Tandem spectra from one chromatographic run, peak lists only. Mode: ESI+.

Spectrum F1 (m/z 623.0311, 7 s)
197.1550; 46%
231.0840; 39%
352.9695; 40%
357.0822; 43%
374.0202; 30%
393.9810; 37%
415.9873; 31%
416.9551; 39%
455.9844; 46%
472.9454; 26%
475.9850; 26%
477.9886; 32%
540.0064; 64%
554.4238; 49%
558.0148; 32%
623.0353; 100%

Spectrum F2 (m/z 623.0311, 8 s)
313.9547; 38%
354.9479; 38%
393.9724; 29%
416.0544; 39%
427.8925; 40%
437.9392; 39%
456.0023; 47%
458.0292; 31%
475.9857; 43%
477.9809; 51%
478.9847; 32%
540.0026; 73%
541.0018; 43%
576.5369; 39%
623.0314; 100%

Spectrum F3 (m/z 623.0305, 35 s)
334.9464; 29%
345.9753; 47%
393.9686; 40%
433.9723; 32%
442.1759; 42%
455.9839; 38%
476.0043; 33%
531.1105; 44%
539.9983; 100%
555.7349; 42%
558.0161; 35%
623.0271; 97%

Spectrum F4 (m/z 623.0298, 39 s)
270.9774; 32%
287.9642; 29%
310.9792; 26%
344.4166; 34%
349.9784; 26%
373.9707; 23%
413.2715; 36%
413.9820; 22%
477.9818; 27%
540.0134; 65%
558.0118; 52%
558.0477; 34%
623.0281; 100%

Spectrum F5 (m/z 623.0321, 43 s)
329.9616; 81%
353.9618; 58%
393.9605; 40%
394.9866; 47%
401.4252; 63%
413.9749; 75%
444.2977; 60%
455.9835; 86%
477.9980; 56%
539.9943; 97%
543.1303; 61%
558.0204; 67%
623.0379; 100%

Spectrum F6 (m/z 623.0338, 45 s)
140.0692; 25%
310.9921; 25%
383.1026; 35%
393.9633; 19%
456.0146; 25%
475.9977; 18%
540.0029; 100%
558.0180; 34%
598.0170; 35%
602.0247; 25%
623.0329; 83%

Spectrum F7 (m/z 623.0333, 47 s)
70.0030; 30%
186.9606; 29%
323.2973; 30%
393.9678; 33%
424.4204; 31%
442.3640; 29%
475.9902; 20%
477.9853; 44%
540.0036; 88%
541.0060; 31%
542.0098; 37%
558.0256; 29%
623.0347; 100%

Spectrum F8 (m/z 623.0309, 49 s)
183.9625; 40%
269.9355; 32%
291.9345; 38%
375.2750; 44%
375.9338; 45%
415.9712; 40%
475.9805; 43%
478.0120; 41%
492.9782; 35%
539.9983; 93%
558.0282; 28%
623.0273; 100%

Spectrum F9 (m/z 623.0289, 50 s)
309.0425; 35%
311.2692; 36%
371.0551; 39%
375.9112; 34%
415.9687; 32%
455.9796; 31%
475.9883; 24%
477.9985; 32%
540.0121; 97%
558.0081; 50%
623.0300; 100%

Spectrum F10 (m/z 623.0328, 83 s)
115.0349; 25%
187.9505; 19%
191.9478; 24%
283.9775; 31%
287.9476; 25%
296.9632; 26%
312.9868; 19%
320.0389; 17%
333.9495; 17%
351.9544; 18%
352.9471; 23%
368.9943; 21%
373.9561; 18%
390.8852; 19%
392.8646; 24%
394.9794; 27%
405.0023; 19%
413.3018; 17%
415.9653; 24%
416.9471; 20%
417.1298; 24%
418.9181; 19%
455.9793; 38%
456.9919; 24%
460.9270; 21%
475.9859; 26%
477.9875; 26%
502.7697; 18%
517.9985; 18%
519.5788; 19%
540.0065; 78%
540.0914; 29%
540.9998; 19%
549.1984; 18%
558.0113; 36%
623.0378; 100%

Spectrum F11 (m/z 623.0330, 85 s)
185.0537; 30%
211.1416; 54%
222.9699; 28%
247.0463; 30%
247.9940; 53%
291.9383; 42%
299.1629; 40%
301.1432; 49%
329.9475; 46%
351.9578; 42%
354.9440; 27%
358.9816; 26%
364.1147; 32%
390.4448; 52%
411.3799; 34%
413.2591; 41%
413.9685; 28%
415.9755; 37%
416.7154; 31%
435.0235; 30%
442.8534; 47%
455.9741; 37%
463.7992; 47%
475.9952; 35%
477.9803; 28%
499.9428; 33%
502.2390; 29%
505.3714; 49%
539.9993; 100%
541.0062; 60%
545.1385; 29%
570.7612; 49%
604.8326; 35%
615.5277; 30%
619.7766; 30%
623.0394; 74%

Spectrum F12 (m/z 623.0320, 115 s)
191.9530; 51%
224.9748; 48%
271.9369; 46%
279.0871; 52%
281.9972; 55%
290.9199; 39%
292.9204; 49%
314.8918; 48%
332.9910; 52%
344.9958; 57%
353.9930; 57%
363.8527; 84%
369.9566; 42%
374.9478; 41%
376.8326; 41%
393.9701; 80%
413.2929; 39%
415.9982; 46%
417.4620; 43%
431.9313; 41%
433.8090; 44%
455.9930; 49%
456.9826; 63%
477.9851; 68%
477.9959; 50%
478.9910; 46%
494.9240; 41%
495.9897; 62%
536.9857; 56%
540.0104; 89%
541.0110; 63%
544.2193; 68%
551.8748; 53%
558.0139; 100%
621.2319; 42%
623.0292; 77%

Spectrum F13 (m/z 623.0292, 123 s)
141.0284; 42%
167.9371; 34%
197.1353; 28%
204.9682; 32%
227.9216; 36%
229.9459; 33%
287.9878; 30%
288.9508; 44%
290.9269; 45%
333.9569; 33%
350.0137; 50%
359.2565; 29%
387.0035; 43%
399.7939; 38%
413.2690; 27%
413.9806; 35%
415.9811; 31%
437.8100; 42%
438.8672; 43%
455.8957; 51%
455.9955; 55%
457.9829; 51%
463.8976; 32%
471.2007; 40%
475.9930; 40%
476.0548; 31%
477.9897; 88%
483.4788; 28%
500.1161; 36%
509.1905; 28%
534.0098; 38%
540.0058; 100%
558.0274; 39%
585.7280; 27%
620.2269; 37%
623.0305; 98%

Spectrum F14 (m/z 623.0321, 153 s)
66.9111; 40%
115.0370; 31%
182.9747; 35%
194.9838; 43%
248.9216; 49%
270.9842; 34%
292.9243; 52%
325.9517; 43%
330.9559; 31%
351.9618; 37%
353.9487; 34%
358.8688; 29%
363.4249; 37%
388.2131; 50%
393.9776; 34%
396.9691; 43%
412.0014; 34%
413.2653; 38%
413.9781; 36%
414.9846; 29%
425.0107; 32%
427.9337; 36%
448.0395; 42%
449.3491; 31%
458.0974; 36%
460.3851; 31%
462.0928; 31%
471.9133; 36%
477.9826; 48%
486.8289; 43%
489.0113; 30%
494.0091; 29%
540.0074; 100%
540.4887; 39%
540.9833; 36%
623.0261; 88%

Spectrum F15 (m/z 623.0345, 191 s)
125.9917; 42%
177.0882; 48%
191.9562; 39%
204.9742; 49%
206.0372; 40%
229.9885; 34%
272.9350; 32%
289.9449; 29%
290.9206; 36%
339.3484; 29%
358.8842; 33%
380.8537; 35%
383.9325; 37%
392.9713; 35%
411.9775; 41%
413.9732; 41%
414.2685; 30%
415.9710; 36%
430.0298; 33%
433.9923; 37%
435.8911; 51%
439.8596; 50%
440.4268; 50%
442.4567; 39%
455.9787; 76%
456.7967; 38%
475.9992; 28%
477.9964; 65%
484.9538; 49%
492.0629; 41%
540.0041; 77%
542.0663; 40%
543.8312; 32%
558.0247; 32%
615.8962; 42%
623.0347; 100%

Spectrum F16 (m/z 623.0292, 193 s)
119.0325; 47%
172.9537; 38%
204.0556; 32%
219.1069; 35%
233.0734; 38%
287.9405; 38%
290.0121; 43%
331.9618; 41%
332.9440; 30%
353.9521; 40%
380.9228; 33%
406.9806; 35%
411.7267; 30%
413.9684; 29%
415.8635; 30%
420.8689; 37%
422.7184; 29%
422.9718; 38%
424.3876; 31%
435.9775; 34%
438.9504; 30%
444.9055; 43%
451.9186; 33%
452.9419; 34%
473.1574; 32%
475.9853; 37%
476.0244; 41%
477.9917; 75%
498.2106; 34%
498.8542; 34%
537.9216; 39%
540.0174; 62%
558.0193; 100%
620.6130; 34%
621.4008; 33%
623.0311; 78%

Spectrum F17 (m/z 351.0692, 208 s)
87.9324; 21%
103.0512; 24%
124.0222; 18%
130.9991; 23%
140.0691; 21%
140.9835; 19%
149.0138; 21%
149.0550; 15%
150.0128; 18%
154.9838; 16%
167.0277; 17%
169.0156; 19%
173.0934; 23%
187.0655; 18%
187.9856; 12%
189.0785; 5%
199.9812; 24%
205.0871; 100%
206.0910; 16%
216.0952; 15%
221.0355; 20%
242.9761; 14%
243.2085; 17%
252.9932; 12%
257.0407; 17%
266.1363; 18%
271.0230; 16%
291.1302; 11%
303.0779; 12%
351.0742; 18%

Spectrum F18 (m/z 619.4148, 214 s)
88.8894; 74%
223.0558; 70%
269.0174; 88%
291.9143; 97%
309.0179; 82%
330.3844; 65%
363.0305; 49%
368.9213; 54%
383.9980; 100%
394.0274; 69%
402.7845; 86%
407.8794; 64%
408.8877; 59%
429.0237; 68%
443.1503; 66%
450.9724; 53%
474.9362; 55%
477.0050; 51%
477.9781; 69%
502.9786; 51%
508.8585; 73%
514.9349; 62%
522.0643; 89%
522.1415; 47%
524.2650; 66%
526.5023; 81%
530.9820; 70%
539.1025; 59%
540.0076; 55%
542.0468; 49%
544.8691; 65%
546.9499; 54%
575.1768; 50%
584.2566; 65%
593.1411; 58%
619.4089; 55%

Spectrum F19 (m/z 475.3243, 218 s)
102.0908; 13%
111.0905; 8%
130.9982; 9%
151.0029; 8%
166.9799; 7%
191.9887; 9%
214.0485; 8%
214.1649; 10%
220.9970; 9%
236.9098; 9%
236.9465; 10%
258.0327; 10%
272.9408; 8%
276.9951; 10%
277.1343; 9%
277.9325; 7%
295.0055; 15%
303.9955; 21%
307.9632; 9%
313.2113; 17%
317.9895; 10%
327.1904; 9%
329.9687; 7%
331.2121; 7%
348.9207; 8%
349.0023; 7%
362.9468; 7%
381.0466; 10%
382.9271; 8%
385.2217; 7%
401.6678; 9%
415.2754; 9%
431.2569; 7%
446.8065; 7%
467.8660; 11%
475.3268; 100%

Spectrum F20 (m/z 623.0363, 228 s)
142.9496; 32%
199.0914; 51%
201.0794; 29%
216.0956; 32%
269.9348; 30%
282.0145; 30%
285.9474; 32%
291.9521; 39%
311.2485; 40%
314.9419; 32%
324.8581; 44%
331.9586; 34%
333.9500; 42%
341.1120; 30%
344.9374; 43%
368.0785; 37%
369.9417; 36%
380.3958; 34%
391.9826; 34%
393.9713; 70%
411.8926; 36%
414.9848; 30%
416.9553; 35%
422.8988; 37%
455.9991; 37%
460.9741; 32%
473.3224; 34%
474.9023; 39%
490.5953; 39%
494.9597; 30%
501.9232; 39%
533.8451; 31%
540.0121; 83%
552.7776; 39%
558.0215; 39%
623.0323; 100%

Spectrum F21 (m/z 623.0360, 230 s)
130.0378; 37%
161.0259; 34%
174.8177; 28%
343.0348; 24%
347.2190; 25%
349.9916; 26%
351.1492; 39%
354.8394; 22%
361.1206; 35%
368.9637; 22%
381.1211; 24%
382.7411; 33%
391.9077; 22%
393.0498; 24%
394.7582; 26%
400.9916; 37%
413.0956; 33%
413.2492; 35%
417.4261; 30%
437.2116; 43%
440.0344; 33%
447.7324; 27%
462.8410; 27%
467.0117; 26%
492.0845; 36%
494.0842; 27%
508.9938; 23%
510.8520; 25%
512.9255; 36%
530.0439; 23%
533.0276; 32%
540.0145; 38%
542.5149; 34%
549.0307; 28%
553.0859; 47%
623.0275; 100%

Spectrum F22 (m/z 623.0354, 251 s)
134.0213; 44%
146.0560; 53%
176.0657; 53%
186.9842; 36%
189.9589; 50%
241.1114; 45%
249.9859; 38%
290.9948; 40%
300.9777; 51%
310.1199; 36%
334.1314; 42%
351.9609; 48%
352.9308; 44%
374.9868; 43%
388.9576; 36%
393.9792; 47%
413.9914; 42%
414.9885; 52%
415.9821; 55%
418.8446; 40%
422.8453; 44%
437.8642; 39%
444.9477; 35%
455.8407; 40%
455.9850; 60%
456.9236; 55%
460.9524; 49%
472.9069; 42%
477.7524; 42%
477.9922; 61%
482.4785; 42%
485.8467; 35%
486.9252; 48%
539.9976; 100%
613.0102; 37%
623.0363; 63%

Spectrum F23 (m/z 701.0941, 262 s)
118.9024; 3%
134.8971; 4%
311.0789; 7%
312.0796; 3%
322.9469; 3%
324.8395; 3%
333.0619; 46%
333.1289; 3%
334.0609; 4%
335.0599; 6%
335.8375; 2%
337.1502; 3%
346.6890; 3%
350.0357; 3%
355.0434; 100%
355.7343; 3%
356.0449; 13%
357.0451; 5%
358.0541; 5%
385.0464; 3%
389.0551; 3%
393.0304; 3%
428.9947; 3%
450.5038; 3%
465.0221; 3%
473.0188; 3%
477.0352; 3%
498.1393; 3%
513.5777; 4%
582.3167; 3%
659.0974; 3%
659.1581; 2%
660.1334; 2%
662.1166; 3%
682.0913; 3%
683.1306; 2%

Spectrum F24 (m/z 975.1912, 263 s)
91.0312; 1%
129.0737; 1%
225.7956; 1%
227.0340; 1%
279.8016; 1%
300.1502; 1%
311.0785; 2%
327.7770; 1%
333.0623; 13%
334.0640; 5%
337.2488; 1%
351.0705; 1%
354.1052; 1%
354.3634; 1%
355.0446; 100%
355.7456; 2%
356.0480; 20%
357.0424; 5%
358.0591; 1%
359.3254; 1%
373.0756; 1%
472.1113; 1%
504.4775; 1%
592.0230; 1%
643.1365; 1%
660.1010; 2%
660.9713; 1%
663.0829; 2%
664.1189; 1%
665.0612; 1%
665.1129; 2%
667.1093; 1%
682.0919; 1%
688.1096; 1%
693.0436; 1%
883.0729; 1%

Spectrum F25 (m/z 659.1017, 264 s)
214.0632; 12%
231.0262; 8%
254.1422; 7%
279.1237; 10%
311.0828; 12%
312.9511; 8%
331.2086; 8%
333.0630; 32%
333.1107; 10%
334.0620; 10%
334.1093; 7%
349.0348; 100%
350.0355; 28%
350.0618; 8%
350.2478; 15%
351.0335; 16%
352.0172; 7%
353.1519; 11%
367.0411; 10%
371.0242; 8%
381.7262; 8%
386.0417; 9%
425.0019; 9%
441.0810; 9%
446.9875; 9%
451.1327; 9%
454.9323; 8%
488.0790; 7%
513.0192; 7%
530.9222; 8%
567.0244; 15%
580.9407; 7%
588.0248; 8%
596.5542; 12%
622.2360; 10%
643.9961; 9%

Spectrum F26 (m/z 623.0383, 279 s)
93.0471; 30%
168.1021; 28%
176.0657; 32%
211.1330; 43%
213.0176; 34%
236.9989; 36%
239.8752; 38%
287.0172; 35%
312.0063; 31%
314.1237; 38%
329.9656; 68%
331.9629; 38%
350.9480; 29%
352.9955; 30%
367.9676; 35%
371.0208; 43%
383.0717; 32%
386.9802; 29%
391.0265; 36%
407.0330; 34%
413.9889; 43%
415.9611; 30%
416.9631; 32%
423.9048; 39%
439.1797; 48%
472.7643; 32%
477.9855; 39%
497.1288; 31%
498.0557; 28%
507.8683; 29%
540.0140; 61%
548.1458; 32%
550.9513; 39%
555.0183; 29%
558.4330; 30%
623.0337; 100%

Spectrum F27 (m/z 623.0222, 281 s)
113.8992; 47%
133.0840; 78%
140.0670; 49%
155.0979; 77%
178.9607; 44%
224.8679; 47%
256.1272; 48%
352.8612; 40%
364.9424; 52%
365.0867; 61%
370.8984; 43%
417.0729; 65%
417.2069; 49%
419.9604; 43%
422.9027; 46%
434.0582; 41%
435.4883; 48%
436.0319; 44%
454.9119; 64%
456.0107; 51%
458.8423; 48%
466.9043; 47%
477.9700; 40%
483.9340; 41%
494.9728; 57%
495.0126; 74%
498.8503; 45%
530.9140; 56%
530.9827; 43%
539.9972; 100%
541.0112; 52%
548.9003; 42%
557.2829; 39%
559.0023; 46%
560.1022; 39%
620.4058; 47%

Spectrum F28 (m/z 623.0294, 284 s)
142.9471; 26%
173.0898; 23%
184.9861; 37%
194.9227; 32%
234.2556; 25%
323.8768; 25%
334.9313; 22%
353.9564; 31%
371.0093; 22%
375.9190; 23%
400.0048; 26%
412.0819; 34%
413.2615; 23%
413.9767; 25%
414.9642; 25%
415.9813; 23%
430.9491; 31%
434.8950; 25%
436.8582; 26%
452.8576; 24%
455.9043; 26%
455.9638; 30%
462.0499; 26%
462.9563; 23%
468.8778; 32%
469.2136; 24%
478.0436; 23%
483.0464; 25%
499.0055; 33%
514.8721; 22%
532.8209; 26%
540.0019; 100%
549.2121; 25%
552.0296; 27%
558.0359; 24%
623.0323; 41%

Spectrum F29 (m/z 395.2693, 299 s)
99.0093; 12%
118.0860; 100%
119.0891; 11%
120.0933; 13%
131.0018; 14%
149.0187; 10%
168.0066; 11%
176.0656; 9%
187.9721; 12%
191.0838; 19%
191.1167; 11%
201.9935; 11%
205.0977; 13%
212.9333; 9%
224.9601; 7%
229.0333; 7%
233.1304; 19%
234.1334; 11%
249.1817; 5%
249.9575; 5%
251.0051; 13%
267.9197; 8%
278.1923; 11%
279.1945; 8%
279.9314; 8%
280.9868; 6%
286.2059; 8%
331.1111; 12%
338.1988; 6%

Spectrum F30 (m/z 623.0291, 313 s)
135.0057; 48%
135.0218; 70%
136.0471; 72%
149.0308; 44%
158.0253; 73%
169.0182; 60%
187.1526; 43%
228.9702; 56%
229.1356; 47%
238.9246; 52%
266.0812; 53%
267.9393; 47%
351.9688; 59%
354.1914; 45%
384.9842; 58%
389.9027; 56%
399.8693; 48%
413.9643; 54%
415.2677; 57%
416.9384; 53%
417.7913; 54%
422.8123; 100%
423.8430; 67%
440.9184; 51%
442.8657; 46%
454.9028; 55%
455.9847; 52%
457.0211; 56%
475.9793; 56%
476.9904; 61%
477.1179; 55%
478.0027; 69%
478.9738; 54%
540.0125; 96%
621.2421; 68%
623.0251; 66%

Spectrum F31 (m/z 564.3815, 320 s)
124.1218; 24%
135.0102; 21%
176.0734; 18%
184.9886; 21%
248.0500; 16%
256.0186; 21%
262.9223; 19%
276.9723; 15%
282.0339; 23%
286.9629; 21%
318.8729; 16%
324.1269; 16%
328.1405; 26%
343.0820; 20%
343.1815; 16%
365.1544; 15%
370.2166; 15%
372.4537; 17%
372.9603; 21%
373.8900; 16%
391.9660; 16%
416.2727; 14%
424.9403; 14%
428.2949; 16%
444.0637; 24%
450.3349; 19%
486.0564; 16%
520.5888; 18%
522.1321; 17%
543.0883; 24%
547.2518; 24%
553.9128; 22%
558.0612; 16%
562.1873; 14%
562.3475; 26%
564.3780; 100%

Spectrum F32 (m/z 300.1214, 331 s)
92.9109; 5%
98.9754; 9%
119.9146; 9%
129.0737; 6%
131.0051; 6%
137.9573; 8%
145.0510; 9%
152.9856; 7%
171.0764; 9%
176.0734; 10%
183.1115; 8%
184.0866; 7%
184.1131; 35%
185.1125; 11%
212.1072; 60%
213.1122; 4%
238.0158; 4%
240.1011; 7%
256.9514; 7%
268.0965; 100%
269.0976; 29%
270.0944; 15%
271.2489; 6%
286.1042; 7%
290.8893; 6%

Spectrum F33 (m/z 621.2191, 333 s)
99.0052; 11%
131.0005; 9%
135.0033; 11%
149.0089; 9%
175.0093; 9%
203.0203; 10%
232.2636; 10%
267.0515; 9%
270.0257; 11%
280.9933; 10%
314.9800; 12%
320.7785; 8%
322.1031; 100%
322.1543; 10%
323.1018; 28%
323.1314; 12%
339.0949; 10%
341.1223; 8%
364.4065; 14%
373.9592; 10%
392.7812; 9%
416.9585; 10%
416.9950; 8%
417.1818; 9%
432.2784; 9%
437.1526; 9%
438.0467; 11%
456.0353; 11%
460.9091; 10%
476.0023; 8%
540.9362; 10%
541.0102; 11%
547.1356; 10%
565.1277; 9%
607.9160; 9%
613.5953; 9%

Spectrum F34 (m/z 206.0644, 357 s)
62.9249; 13%
84.9951; 28%
103.0047; 22%
115.0346; 25%
132.0765; 25%
133.9220; 22%
146.1326; 21%
156.0794; 18%
159.1115; 21%
160.0935; 24%
177.9723; 25%
184.1135; 100%
184.1404; 28%
185.1190; 20%
190.0818; 24%
197.1098; 21%
200.1019; 27%

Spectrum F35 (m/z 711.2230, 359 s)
70.0879; 2%
213.1382; 2%
257.8098; 2%
269.0962; 2%
270.2876; 2%
314.1412; 2%
325.7686; 2%
334.1001; 3%
336.0384; 2%
336.1195; 9%
337.1205; 8%
345.0517; 2%
346.0923; 2%
347.0968; 2%
370.0659; 2%
388.0684; 7%
397.9860; 2%
398.0903; 68%
399.0927; 18%
399.4594; 2%
400.0960; 2%
406.0217; 2%
410.0789; 2%
416.1023; 100%
416.1519; 4%
416.2047; 3%
417.1052; 21%
418.0971; 4%
419.1052; 2%
420.0866; 2%
421.0977; 2%
434.1990; 2%
489.6753; 2%
531.9908; 2%
618.3376; 2%
711.2151; 5%

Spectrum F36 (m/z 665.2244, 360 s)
184.0464; 5%
191.0757; 5%
196.1681; 6%
226.1665; 4%
256.8913; 4%
268.0958; 4%
303.8679; 4%
314.1414; 4%
331.1078; 5%
336.1211; 20%
337.1198; 10%
342.1186; 4%
346.1123; 7%
347.1560; 4%
350.8558; 5%
352.0935; 100%
352.1508; 10%
352.1786; 5%
353.0979; 11%
354.0930; 17%
380.0933; 4%
385.9134; 4%
398.1503; 5%
418.9017; 4%
434.9366; 5%
441.8335; 4%
444.1347; 4%
450.0742; 4%
456.0658; 4%
476.7667; 5%
503.5722; 6%
506.8475; 5%
558.9453; 4%
598.1244; 4%
602.3226; 4%
608.3417; 8%

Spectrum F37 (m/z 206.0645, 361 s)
85.0048; 36%
88.9869; 30%
121.0691; 32%
127.0088; 31%
149.0624; 23%
169.0803; 23%
184.1101; 100%
185.1143; 30%
196.1095; 21%
200.1050; 37%

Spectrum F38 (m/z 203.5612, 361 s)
79.0514; 35%
97.9952; 43%
98.9717; 36%
98.9974; 62%
103.0230; 36%
115.0241; 47%
143.9948; 42%
146.0944; 32%
152.0602; 43%
167.0804; 50%
169.0803; 63%
184.1109; 100%
201.1158; 33%

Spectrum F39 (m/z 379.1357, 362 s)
87.0455; 10%
99.0449; 10%
130.8323; 7%
131.0074; 10%
149.0114; 7%
163.1009; 9%
171.0375; 9%
215.0942; 13%
246.9838; 9%
248.0597; 8%
268.0994; 40%
269.0986; 9%
276.0965; 11%
298.1631; 7%
305.0812; 8%
310.0813; 10%
312.1044; 7%
313.2011; 7%
313.2433; 8%
314.0834; 19%
317.2459; 7%
319.0992; 18%
320.0955; 9%
328.1017; 59%
330.1244; 10%
333.1223; 9%
334.0983; 12%
334.1416; 10%
334.2076; 8%
336.1197; 100%
337.1265; 28%
339.1295; 9%
342.1161; 48%
344.1141; 9%
360.0671; 9%
370.0907; 9%

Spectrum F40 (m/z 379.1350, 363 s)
114.9281; 12%
131.0187; 14%
143.0920; 10%
161.1039; 11%
178.8620; 13%
179.9697; 11%
186.9867; 9%
187.1525; 10%
193.9827; 10%
198.0405; 9%
225.0494; 12%
232.9458; 10%
235.2392; 15%
250.9736; 14%
257.0120; 15%
261.0176; 12%
268.0979; 12%
281.1000; 12%
285.0534; 9%
287.0202; 7%
303.1818; 8%
305.0816; 10%
307.1441; 12%
308.0890; 8%
314.0951; 9%
319.1007; 13%
327.0899; 13%
333.1101; 15%
334.0911; 20%
336.1197; 100%
337.0481; 10%
337.1192; 29%
338.1198; 7%
342.1127; 16%
343.1190; 9%
354.1202; 13%

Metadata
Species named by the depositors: Homo sapiens
Instrument: maXis
Preparation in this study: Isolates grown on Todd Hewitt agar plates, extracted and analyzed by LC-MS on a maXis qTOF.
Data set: CF Strains Todd Hewitt Agar
MassIVE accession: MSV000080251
